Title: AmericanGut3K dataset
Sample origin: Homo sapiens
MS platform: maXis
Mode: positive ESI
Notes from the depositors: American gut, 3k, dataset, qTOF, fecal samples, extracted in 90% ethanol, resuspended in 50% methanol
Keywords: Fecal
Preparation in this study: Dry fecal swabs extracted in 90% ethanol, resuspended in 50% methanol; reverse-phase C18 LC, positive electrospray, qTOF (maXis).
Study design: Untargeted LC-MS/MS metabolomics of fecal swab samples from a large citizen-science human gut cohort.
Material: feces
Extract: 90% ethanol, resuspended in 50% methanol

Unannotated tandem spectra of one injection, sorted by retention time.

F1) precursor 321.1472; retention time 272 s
"Peak m/z","Relative intensity [%]"
"107.087","9"
"171.134","19"
"200.132","15"
"201.042","5"
"207.031","7"
"214.124","13"
"214.901","17"
"215.089","7"
"225.194","8"
"227.983","15"
"232.932","12"
"235.125","7"
"284.172","6"
"290.001","10"
"301.061","9"
"311.185","6"
"321.145","100"

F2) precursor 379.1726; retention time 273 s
"Peak m/z","Relative intensity [%]"
"121.104","17"
"160.111","8"
"175.109","11"
"177.128","20"
"186.925","13"
"196.139","9"
"205.052","8"
"208.002","11"
"241.139","8"
"279.175","9"
"285.193","10"
"290.152","12"
"297.172","18"
"301.155","9"
"313.884","13"
"319.154","24"
"321.168","39"
"332.006","8"
"339.991","9"
"349.372","10"
"377.237","11"
"379.176","100"

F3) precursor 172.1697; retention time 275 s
"Peak m/z","Relative intensity [%]"
"81.034","4"
"95.008","7"
"98.976","4"
"128.058","4"
"132.003","5"
"147.937","4"
"154.079","5"
"155.085","5"
"172.171","100"

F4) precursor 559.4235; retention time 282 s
"Peak m/z","Relative intensity [%]"
"86.095","13"
"115.075","11"
"117.089","82"
"139.022","13"
"139.064","11"
"159.125","14"
"169.122","12"
"175.003","11"
"175.133","58"
"220.069","11"
"233.176","30"
"244.931","13"
"251.184","18"
"281.091","15"
"291.212","23"
"315.837","12"
"367.266","34"
"406.702","12"
"525.319","14"
"541.385","100"
"542.406","30"
"559.429","44"

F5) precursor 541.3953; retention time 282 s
"Peak m/z","Relative intensity [%]"
"99.065","9"
"99.082","10"
"105.070","14"
"111.071","9"
"115.079","11"
"117.090","100"
"118.089","13"
"166.087","10"
"175.133","93"
"218.778","9"
"233.174","74"
"259.116","9"
"291.215","11"
"361.238","11"
"404.755","11"
"421.219","11"
"432.186","9"
"477.558","13"
"479.253","10"
"539.207","11"
"539.287","17"
"541.400","55"

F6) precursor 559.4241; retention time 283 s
"Peak m/z","Relative intensity [%]"
"117.092","100"
"131.079","7"
"143.108","7"
"166.092","9"
"175.129","36"
"177.111","10"
"234.177","7"
"235.146","7"
"251.156","9"
"251.194","8"
"359.287","11"
"367.171","7"
"396.171","7"
"425.308","9"
"505.275","9"
"541.163","7"
"541.393","67"
"542.404","8"
"548.634","8"
"552.325","7"
"557.297","7"
"559.425","20"

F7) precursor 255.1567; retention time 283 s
"Peak m/z","Relative intensity [%]"
"81.074","8"
"88.044","6"
"98.975","8"
"177.120","7"
"189.165","5"
"201.002","4"
"208.122","11"
"210.264","4"
"212.114","12"
"237.129","4"
"239.146","18"
"240.123","8"
"255.158","100"

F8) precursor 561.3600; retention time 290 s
"Peak m/z","Relative intensity [%]"
"95.084","8"
"129.070","7"
"177.121","11"
"201.159","8"
"203.077","7"
"277.122","10"
"317.104","10"
"393.057","8"
"401.151","11"
"409.254","8"
"421.229","10"
"445.325","10"
"458.900","8"
"497.782","10"
"498.181","8"
"508.997","8"
"516.025","7"
"543.298","8"
"547.321","8"
"558.440","10"
"559.292","17"
"561.367","100"

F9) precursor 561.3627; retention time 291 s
"Peak m/z","Relative intensity [%]"
"83.086","8"
"117.072","17"
"117.086","10"
"133.085","26"
"175.128","9"
"176.885","10"
"195.121","9"
"227.016","10"
"227.146","8"
"247.166","8"
"249.116","8"
"290.963","12"
"344.018","10"
"371.219","12"
"391.142","8"
"411.078","8"
"423.265","15"
"439.753","9"
"449.071","11"
"502.284","9"
"558.408","10"
"561.366","100"

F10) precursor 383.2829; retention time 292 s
"Peak m/z","Relative intensity [%]"
"89.059","2"
"121.061","1"
"125.132","1"
"147.121","2"
"156.983","2"
"161.131","2"
"168.899","1"
"171.138","100"
"172.142","13"
"173.143","2"
"185.130","1"
"215.973","1"
"241.144","1"
"243.022","2"
"243.076","1"
"265.182","1"
"322.201","1"
"349.833","1"
"365.255","15"
"366.182","1"
"366.259","4"
"381.194","3"

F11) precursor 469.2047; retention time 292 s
"Peak m/z","Relative intensity [%]"
"107.089","3"
"119.088","7"
"147.117","22"
"195.018","4"
"195.118","4"
"216.129","3"
"347.167","4"
"350.889","3"
"399.194","3"
"407.195","4"
"408.200","3"
"409.179","9"
"410.203","4"
"413.203","3"
"421.816","3"
"426.163","4"
"448.005","3"
"456.114","3"
"467.134","3"
"467.222","56"
"467.295","5"
"469.207","100"

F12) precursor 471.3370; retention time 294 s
"Peak m/z","Relative intensity [%]"
"89.059","6"
"119.088","1"
"133.084","3"
"147.116","3"
"171.138","100"
"172.142","11"
"173.144","3"
"177.112","2"
"195.143","1"
"201.170","1"
"215.158","1"
"225.014","2"
"303.226","1"
"349.165","1"
"409.188","2"
"453.306","13"
"454.307","5"
"455.317","2"
"468.230","2"
"469.207","7"
"471.333","3"

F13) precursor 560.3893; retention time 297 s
"Peak m/z","Relative intensity [%]"
"89.059","8"
"133.087","6"
"171.138","100"
"172.141","11"
"177.111","3"
"221.141","1"
"419.222","2"
"541.356","15"
"542.362","3"
"543.366","1"
"558.384","36"
"560.390","1"

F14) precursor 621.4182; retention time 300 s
"Peak m/z","Relative intensity [%]"
"227.926","7"
"228.913","8"
"243.939","7"
"245.937","27"
"246.921","10"
"247.935","9"
"269.939","15"
"287.947","10"
"290.930","10"
"329.958","7"
"331.953","21"
"349.965","7"
"351.961","7"
"393.969","18"
"413.977","9"
"455.987","13"
"475.991","13"
"477.987","19"
"540.007","52"
"541.008","10"
"558.015","18"
"621.417","100"

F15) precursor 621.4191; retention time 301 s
"Peak m/z","Relative intensity [%]"
"229.923","8"
"245.938","16"
"247.932","13"
"267.944","8"
"269.937","12"
"274.933","11"
"287.950","11"
"289.944","23"
"290.928","10"
"321.153","7"
"329.958","9"
"331.958","13"
"351.960","15"
"393.971","22"
"413.977","16"
"415.976","8"
"455.987","14"
"475.996","16"
"477.986","16"
"540.006","51"
"558.015","26"
"621.421","100"

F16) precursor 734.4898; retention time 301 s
"Peak m/z","Relative intensity [%]"
"89.059","10"
"101.059","5"
"133.088","20"
"171.139","100"
"172.142","14"
"177.113","7"
"199.110","6"
"343.131","7"
"383.187","5"
"569.376","6"
"571.303","6"
"588.292","7"
"591.359","5"
"675.274","9"
"696.887","5"
"712.303","5"
"717.445","18"
"718.465","5"
"719.454","6"
"730.926","7"
"732.305","7"
"734.495","97"

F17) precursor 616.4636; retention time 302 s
"Peak m/z","Relative intensity [%]"
"117.090","66"
"175.133","18"
"204.973","26"
"212.919","35"
"227.925","26"
"233.173","25"
"245.937","42"
"246.922","33"
"247.936","42"
"267.940","39"
"268.922","19"
"269.933","24"
"285.957","17"
"289.949","21"
"322.150","29"
"329.957","19"
"532.830","19"
"540.005","71"
"599.387","17"
"600.439","21"
"613.305","25"
"616.455","100"

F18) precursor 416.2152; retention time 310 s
"Peak m/z","Relative intensity [%]"
"91.039","1"
"107.086","1"
"119.085","100"
"120.088","14"
"129.051","2"
"133.060","2"
"135.080","15"
"147.066","3"
"221.152","2"
"281.139","3"
"414.336","4"
"416.210","3"

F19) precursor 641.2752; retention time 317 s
"Peak m/z","Relative intensity [%]"
"168.091","16"
"182.103","16"
"199.147","53"
"206.102","16"
"228.130","14"
"239.179","18"
"259.176","14"
"313.271","25"
"327.198","16"
"330.200","14"
"461.205","17"
"519.256","29"
"522.230","17"
"579.276","32"
"580.294","15"
"581.040","18"
"581.268","35"
"582.256","17"
"638.361","17"
"638.455","16"
"639.300","100"
"639.383","16"

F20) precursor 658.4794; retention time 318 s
"Peak m/z","Relative intensity [%]"
"77.057","10"
"99.080","14"
"117.091","100"
"131.086","15"
"175.134","92"
"176.080","11"
"233.176","60"
"291.221","14"
"330.206","21"
"357.148","23"
"367.288","14"
"408.311","14"
"475.273","14"
"483.349","16"
"546.154","11"
"561.340","13"
"595.314","15"
"641.288","11"
"644.957","10"
"655.293","14"
"655.341","21"
"658.480","16"

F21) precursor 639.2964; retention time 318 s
"Peak m/z","Relative intensity [%]"
"89.061","19"
"95.089","13"
"128.061","15"
"129.069","15"
"143.085","27"
"199.150","64"
"200.150","25"
"257.185","12"
"258.199","12"
"259.171","26"
"313.273","16"
"345.212","14"
"399.215","12"
"521.217","17"
"559.275","38"
"560.247","14"
"579.285","29"
"581.255","36"
"582.260","25"
"606.399","11"
"637.296","21"
"639.295","100"

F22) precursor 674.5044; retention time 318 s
"Peak m/z","Relative intensity [%]"
"117.085","13"
"128.058","11"
"131.075","14"
"175.131","72"
"176.130","10"
"233.180","10"
"264.966","13"
"287.175","15"
"291.218","20"
"305.191","16"
"309.207","15"
"357.125","13"
"359.143","24"
"482.129","10"
"485.221","13"
"508.755","12"
"529.270","11"
"533.704","14"
"601.360","11"
"657.483","23"
"672.449","11"
"674.509","100"

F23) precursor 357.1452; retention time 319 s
"Peak m/z","Relative intensity [%]"
"86.104","5"
"95.073","6"
"95.088","4"
"121.069","3"
"122.068","5"
"133.102","5"
"172.082","4"
"177.016","5"
"195.131","8"
"221.113","3"
"229.089","3"
"254.098","5"
"267.135","4"
"277.197","3"
"298.276","5"
"301.133","5"
"315.671","6"
"332.189","6"
"339.115","5"
"354.752","4"
"355.251","4"
"357.147","100"

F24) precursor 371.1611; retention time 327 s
"Peak m/z","Relative intensity [%]"
"117.069","12"
"121.063","27"
"123.115","16"
"141.069","11"
"155.105","9"
"172.121","10"
"181.085","11"
"195.019","8"
"205.059","14"
"208.923","9"
"211.861","9"
"212.134","9"
"219.146","12"
"225.024","11"
"227.077","13"
"229.813","8"
"330.000","14"
"335.257","11"
"355.217","9"
"369.135","14"
"369.225","9"
"371.163","100"

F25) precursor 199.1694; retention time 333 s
"Peak m/z","Relative intensity [%]"
"83.048","7"
"84.039","8"
"85.101","7"
"93.066","5"
"153.980","7"
"199.171","100"

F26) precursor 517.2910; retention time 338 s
"Peak m/z","Relative intensity [%]"
"107.049","8"
"121.100","8"
"125.002","8"
"131.084","11"
"145.099","12"
"149.135","11"
"159.118","12"
"184.071","16"
"187.101","9"
"201.164","16"
"251.178","10"
"253.051","8"
"287.135","8"
"319.215","17"
"341.212","8"
"363.168","8"
"379.241","20"
"472.186","9"
"485.220","7"
"514.791","9"
"515.358","9"
"517.298","100"

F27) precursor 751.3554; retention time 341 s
"Peak m/z","Relative intensity [%]"
"133.087","23"
"185.135","17"
"190.117","15"
"199.124","12"
"243.147","16"
"311.845","13"
"407.220","12"
"419.173","18"
"437.189","13"
"451.254","12"
"513.281","15"
"671.354","16"
"689.371","17"
"691.323","18"
"692.346","20"
"737.021","11"
"747.701","12"
"748.389","12"
"748.443","20"
"749.337","16"
"749.433","12"
"751.358","100"

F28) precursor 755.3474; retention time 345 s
"Peak m/z","Relative intensity [%]"
"133.086","10"
"318.208","9"
"348.724","8"
"391.199","8"
"513.269","8"
"575.285","17"
"633.327","13"
"693.343","14"
"695.272","8"
"695.334","47"
"710.470","8"
"713.321","10"
"729.406","8"
"731.347","8"
"742.931","11"
"751.357","11"
"751.513","10"
"752.356","12"
"752.486","13"
"753.367","78"
"753.474","9"
"755.351","100"

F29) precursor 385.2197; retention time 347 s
"Peak m/z","Relative intensity [%]"
"117.092","5"
"205.191","5"
"241.103","4"
"275.864","5"
"285.186","3"
"301.248","4"
"327.224","3"
"343.204","9"
"360.182","3"
"360.236","4"
"361.223","3"
"367.229","3"
"383.152","4"
"383.238","3"
"385.220","100"

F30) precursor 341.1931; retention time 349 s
"Peak m/z","Relative intensity [%]"
"85.103","10"
"89.057","11"
"91.052","8"
"93.068","9"
"103.060","10"
"113.128","8"
"147.076","7"
"161.098","7"
"171.011","6"
"172.014","5"
"187.049","8"
"191.140","5"
"201.125","5"
"226.096","10"
"275.190","6"
"282.275","6"
"290.288","10"
"299.168","8"
"313.146","8"
"322.166","6"
"339.231","11"
"341.194","100"

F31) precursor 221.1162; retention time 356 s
"Peak m/z","Relative intensity [%]"
"118.038","9"
"121.102","10"
"133.101","14"
"142.073","7"
"147.083","6"
"149.140","7"
"161.100","12"
"165.060","7"
"166.062","12"
"179.107","21"
"197.970","12"
"203.099","9"
"205.168","8"
"205.196","9"
"221.119","100"

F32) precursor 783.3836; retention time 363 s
"Peak m/z","Relative intensity [%]"
"89.057","22"
"133.084","9"
"159.010","9"
"159.118","13"
"177.109","17"
"211.152","13"
"331.200","16"
"421.273","10"
"479.284","16"
"603.344","15"
"663.345","14"
"719.361","11"
"721.378","41"
"722.384","16"
"723.354","16"
"723.397","11"
"770.840","13"
"774.005","13"
"779.387","30"
"780.393","28"
"781.400","100"
"781.517","27"

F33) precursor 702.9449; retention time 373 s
"Peak m/z","Relative intensity [%]"
"87.043","4"
"89.060","24"
"121.064","7"
"133.086","25"
"134.089","4"
"177.112","18"
"221.142","8"
"227.201","100"
"228.204","15"
"243.151","4"
"247.204","7"
"265.165","4"
"291.231","7"
"685.475","10"
"686.477","3"
"691.953","9"
"692.454","4"
"694.436","6"
"694.933","5"
"700.470","29"
"700.968","17"
"702.946","54"

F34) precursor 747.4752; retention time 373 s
"Peak m/z","Relative intensity [%]"
"85.102","3"
"87.044","3"
"89.059","19"
"121.065","4"
"133.085","22"
"134.090","3"
"177.112","12"
"221.141","4"
"227.201","100"
"228.204","13"
"243.156","3"
"247.206","7"
"291.232","6"
"729.505","11"
"730.508","3"
"735.986","4"
"736.483","4"
"738.964","3"
"744.496","19"
"744.998","24"
"745.501","9"
"747.474","33"

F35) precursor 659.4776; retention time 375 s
"Peak m/z","Relative intensity [%]"
"87.045","2"
"89.060","9"
"121.065","2"
"133.085","11"
"177.111","5"
"221.138","3"
"227.200","100"
"228.204","16"
"229.207","2"
"247.205","2"
"265.165","1"
"407.203","1"
"463.251","2"
"641.447","11"
"642.452","4"
"647.929","2"
"648.433","2"
"650.400","2"
"650.908","2"
"656.444","5"
"656.945","2"
"659.477","18"

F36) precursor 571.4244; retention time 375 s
"Peak m/z","Relative intensity [%]"
"89.060","7"
"121.063","1"
"133.086","8"
"177.112","3"
"221.139","1"
"227.200","100"
"228.205","14"
"229.206","2"
"247.207","1"
"553.396","15"
"554.397","5"
"555.396","1"
"571.426","8"

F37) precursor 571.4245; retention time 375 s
"Peak m/z","Relative intensity [%]"
"89.059","5"
"133.085","6"
"177.112","3"
"221.136","1"
"227.200","100"
"228.203","14"
"229.207","1"
"247.206","1"
"359.281","1"
"553.396","15"
"554.399","6"
"555.398","1"
"562.349","1"
"571.425","10"

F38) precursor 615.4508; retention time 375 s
"Peak m/z","Relative intensity [%]"
"85.101","1"
"89.060","8"
"121.066","1"
"133.086","9"
"177.112","4"
"221.136","2"
"227.200","100"
"228.204","17"
"247.205","1"
"271.226","1"
"291.230","1"
"359.278","1"
"419.222","1"
"597.421","15"
"598.424","5"
"603.901","1"
"606.379","1"
"612.418","2"
"612.918","2"
"615.447","14"

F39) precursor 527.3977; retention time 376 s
"Peak m/z","Relative intensity [%]"
"89.060","4"
"133.085","5"
"177.112","2"
"221.138","1"
"227.200","100"
"228.204","15"
"509.369","16"
"510.372","4"
"527.398","5"

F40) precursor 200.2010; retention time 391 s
"Peak m/z","Relative intensity [%]"
"84.081","13"
"85.085","2"
"98.091","4"
"128.956","3"
"141.090","3"
"182.195","4"
"200.202","100"

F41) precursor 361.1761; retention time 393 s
"Peak m/z","Relative intensity [%]"
"137.134","8"
"138.135","8"
"151.153","9"
"195.123","5"
"205.085","4"
"207.210","5"
"287.233","5"
"301.217","4"
"314.247","4"
"341.366","5"
"359.258","8"
"361.178","100"

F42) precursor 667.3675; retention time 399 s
"Peak m/z","Relative intensity [%]"
"133.085","8"
"155.108","4"
"169.095","4"
"227.189","4"
"254.163","3"
"285.258","4"
"305.186","3"
"325.265","5"
"427.281","7"
"428.289","5"
"487.300","12"
"488.312","4"
"546.346","4"
"547.321","15"
"605.359","4"
"606.365","5"
"607.348","14"
"608.349","7"
"663.366","3"
"664.366","4"
"665.382","26"
"667.368","100"

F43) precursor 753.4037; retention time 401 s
"Peak m/z","Relative intensity [%]"
"89.061","5"
"123.118","7"
"133.084","10"
"165.090","6"
"173.131","6"
"325.270","6"
"453.293","9"
"513.318","15"
"571.379","5"
"573.344","10"
"633.375","15"
"691.411","10"
"693.389","17"
"694.376","7"
"746.493","5"
"749.400","7"
"750.411","14"
"750.472","19"
"751.419","26"
"751.520","12"
"751.824","16"
"753.404","100"

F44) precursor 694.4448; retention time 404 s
"Peak m/z","Relative intensity [%]"
"87.042","29"
"89.060","61"
"126.137","20"
"133.085","84"
"175.097","29"
"177.112","100"
"236.160","17"
"241.193","21"
"270.833","17"
"352.303","20"
"397.285","16"
"398.205","16"
"436.265","21"
"542.659","18"
"560.318","18"
"577.331","22"
"637.364","19"
"646.936","16"
"667.083","21"
"691.397","30"
"691.439","34"
"694.449","58"

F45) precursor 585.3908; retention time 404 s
"Peak m/z","Relative intensity [%]"
"89.057","12"
"102.067","6"
"119.082","7"
"131.144","5"
"149.135","8"
"219.139","11"
"221.135","9"
"255.224","5"
"262.253","7"
"285.205","6"
"399.262","8"
"461.307","6"
"462.296","6"
"522.319","21"
"523.328","6"
"553.787","5"
"578.370","5"
"582.265","8"
"582.337","73"
"583.107","6"
"583.333","41"
"585.398","100"

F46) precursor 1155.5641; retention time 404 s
"Peak m/z","Relative intensity [%]"
"145.108","6"
"199.149","11"
"741.440","7"
"795.435","6"
"855.449","6"
"913.514","6"
"915.476","13"
"916.477","10"
"917.476","7"
"973.525","7"
"975.491","11"
"1033.533","7"
"1035.517","18"
"1093.586","7"
"1094.554","10"
"1095.548","29"
"1096.539","10"
"1151.538","11"
"1151.593","11"
"1152.530","6"
"1153.573","39"
"1155.555","100"

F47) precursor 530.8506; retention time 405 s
"Peak m/z","Relative intensity [%]"
"85.106","11"
"119.086","19"
"133.087","25"
"144.074","10"
"157.126","10"
"188.102","34"
"189.111","11"
"193.106","11"
"229.190","10"
"255.184","12"
"255.232","100"
"256.240","20"
"285.281","11"
"289.162","12"
"305.114","14"
"316.965","12"
"363.294","11"
"429.286","10"
"457.276","10"
"466.280","10"
"526.177","11"
"529.346","10"

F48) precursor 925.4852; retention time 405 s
"Peak m/z","Relative intensity [%]"
"89.058","18"
"199.131","7"
"199.148","8"
"431.243","7"
"625.371","12"
"683.430","12"
"685.411","6"
"686.397","7"
"743.450","9"
"744.445","8"
"805.443","7"
"807.440","8"
"864.495","6"
"865.446","17"
"865.519","8"
"914.443","8"
"921.497","27"
"922.013","62"
"922.481","27"
"923.004","20"
"923.493","69"
"925.486","100"

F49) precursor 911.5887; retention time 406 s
"Peak m/z","Relative intensity [%]"
"89.063","3"
"133.086","4"
"175.094","3"
"185.134","3"
"214.178","3"
"255.233","27"
"256.235","14"
"257.243","4"
"398.487","3"
"489.301","3"
"551.373","3"
"613.376","4"
"614.376","3"
"615.401","5"
"639.410","4"
"655.312","4"
"735.424","3"
"792.408","3"
"907.637","20"
"908.640","13"
"909.446","29"
"911.591","100"

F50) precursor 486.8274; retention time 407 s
"Peak m/z","Relative intensity [%]"
"79.052","14"
"81.071","18"
"89.056","22"
"91.051","13"
"95.090","12"
"107.091","13"
"161.099","14"
"200.095","15"
"203.138","11"
"207.213","12"
"232.126","15"
"233.229","19"
"250.176","12"
"255.232","100"
"268.097","11"
"273.264","10"
"293.246","11"
"299.248","11"
"305.245","11"
"320.176","10"
"484.317","11"
"485.307","45"

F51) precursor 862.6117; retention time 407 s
"Peak m/z","Relative intensity [%]"
"89.061","6"
"133.086","6"
"134.086","3"
"145.105","2"
"157.101","2"
"177.112","2"
"226.185","2"
"255.232","100"
"256.236","16"
"261.127","2"
"323.255","2"
"393.693","2"
"411.403","2"
"482.217","2"
"571.342","2"
"656.800","2"
"846.603","2"
"858.544","2"
"859.422","2"
"859.533","2"
"859.825","2"
"862.610","48"

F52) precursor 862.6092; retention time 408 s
"Peak m/z","Relative intensity [%]"
"87.046","4"
"89.060","7"
"133.084","9"
"155.095","2"
"200.157","2"
"212.195","2"
"221.142","2"
"253.211","3"
"255.164","3"
"255.232","100"
"256.234","12"
"257.234","2"
"283.144","2"
"387.318","2"
"441.270","2"
"553.530","2"
"602.394","2"
"639.375","2"
"845.584","2"
"859.502","2"
"861.061","2"
"862.611","48"

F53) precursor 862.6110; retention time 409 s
"Peak m/z","Relative intensity [%]"
"89.059","11"
"119.090","6"
"133.086","17"
"166.095","4"
"177.113","4"
"215.182","4"
"221.136","4"
"227.193","4"
"255.199","7"
"255.232","100"
"256.237","18"
"257.237","5"
"310.191","5"
"577.367","4"
"630.711","4"
"639.365","4"
"845.594","5"
"859.507","10"
"860.052","4"
"860.507","5"
"860.595","4"
"862.617","73"

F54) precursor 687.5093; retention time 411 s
"Peak m/z","Relative intensity [%]"
"89.059","7"
"133.086","8"
"177.114","2"
"247.208","1"
"255.231","100"
"256.235","16"
"257.237","2"
"299.258","2"
"463.251","2"
"657.370","1"
"669.474","10"
"670.478","4"
"671.481","1"
"687.510","19"

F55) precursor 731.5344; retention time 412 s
"Peak m/z","Relative intensity [%]"
"89.060","5"
"133.086","7"
"159.116","1"
"177.113","3"
"227.180","1"
"253.213","1"
"255.185","1"
"255.232","100"
"256.235","16"
"257.235","3"
"299.257","1"
"311.273","1"
"507.273","1"
"713.504","6"
"714.501","3"
"728.436","1"
"731.536","16"

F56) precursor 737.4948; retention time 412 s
"Peak m/z","Relative intensity [%]"
"507.279","1"
"735.487","100"
"737.492","11"

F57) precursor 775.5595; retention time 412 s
"Peak m/z","Relative intensity [%]"
"85.102","2"
"89.060","5"
"133.086","6"
"149.130","1"
"177.112","5"
"195.119","1"
"253.163","1"
"255.232","100"
"256.237","11"
"387.304","1"
"455.384","2"
"519.378","1"
"551.306","2"
"691.461","2"
"757.522","5"
"758.528","2"
"771.458","3"
"772.539","2"
"772.963","2"
"773.469","2"
"773.790","2"
"775.568","16"

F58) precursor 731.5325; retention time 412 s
"Peak m/z","Relative intensity [%]"
"87.043","1"
"89.059","4"
"133.085","7"
"145.102","1"
"177.112","2"
"255.232","100"
"256.236","18"
"257.239","2"
"387.318","2"
"431.318","1"
"432.334","1"
"507.278","2"
"551.355","1"
"671.403","2"
"713.510","8"
"714.496","3"
"728.423","2"
"729.450","2"
"731.532","17"

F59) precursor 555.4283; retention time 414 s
"Peak m/z","Relative intensity [%]"
"89.057","3"
"133.085","3"
"177.112","1"
"255.231","100"
"256.236","13"
"257.239","1"
"387.310","1"
"537.399","17"
"538.404","5"
"552.265","2"
"553.340","3"
"555.427","4"

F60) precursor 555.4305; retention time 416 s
"Peak m/z","Relative intensity [%]"
"89.058","1"
"133.086","4"
"177.113","2"
"255.232","100"
"256.235","17"
"257.237","1"
"387.307","1"
"537.401","25"
"538.402","7"
"539.404","1"
"553.335","3"
"555.429","12"

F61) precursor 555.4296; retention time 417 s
"Peak m/z","Relative intensity [%]"
"89.060","4"
"133.084","4"
"255.232","100"
"256.235","21"
"257.242","2"
"493.308","1"
"537.399","14"
"538.405","4"
"539.409","2"
"553.334","5"
"555.430","6"

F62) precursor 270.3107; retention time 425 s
"Peak m/z","Relative intensity [%]"
"85.101","47"
"129.124","75"
"189.163","78"
"251.170","44"
"251.242","100"

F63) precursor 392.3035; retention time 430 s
"Peak m/z","Relative intensity [%]"
"117.093","5"
"163.047","5"
"227.198","100"
"228.203","12"
"239.160","7"
"247.209","8"
"250.125","6"
"251.177","10"
"349.210","5"
"360.290","4"
"375.308","12"
"375.328","12"
"377.273","7"
"377.321","5"
"378.043","6"
"390.259","7"
"390.351","9"
